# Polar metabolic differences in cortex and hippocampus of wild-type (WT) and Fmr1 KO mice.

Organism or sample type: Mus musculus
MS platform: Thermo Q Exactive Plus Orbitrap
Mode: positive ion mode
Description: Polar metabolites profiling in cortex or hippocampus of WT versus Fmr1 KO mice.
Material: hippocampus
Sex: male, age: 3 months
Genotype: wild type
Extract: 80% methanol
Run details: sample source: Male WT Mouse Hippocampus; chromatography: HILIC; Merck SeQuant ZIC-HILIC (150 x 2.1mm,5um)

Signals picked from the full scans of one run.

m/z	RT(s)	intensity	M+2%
155.010	405	3.2e5	-
385.219	405	2.2e5	-
110.035	405	8.6e4	-
80.050	407	1.5e5	-
285.095	407	1.2e5	-
143.118	407	9.5e4	-
157.097	407	9.3e4	-
940.782	408	3.7e5	-
139.015	408	2.3e5	-
567.190	408	2.2e5	-
152.050	408	1.1e5	-
135.030	410	4.0e5	-
116.030	410	2.2e5	-
435.208	410	1.1e5	-
589.172	411	8.0e5	-
91.055	411	7.6e5	-
940.677	411	1.5e5	-
247.129	411	1.5e5	-
195.106	411	1.5e5	-
328.062	411	1.3e5	-
116.060	412	2.1e5	-
327.158	412	2.1e5	-
605.145	412	1.6e5	-
126.092	412	1.5e5	-
220.071	412	9.6e4	-
138.055	414	6.8e5	-
153.054	414	3.1e5	-
242.150	414	2.8e5	-
116.111	414	2.6e5	-
948.026	414	2.4e5	-
97.076	414	2.0e5	-
162.132	414	1.9e5	-
279.093	414	9.4e4	-
116.076	415	6.8e5	-
118.123	415	6.6e5	-
115.123	415	4.7e5	-
116.062	415	4.1e5	-
116.079	415	3.5e5	-
158.092	415	3.1e5	-
810.131	415	3.0e5	-
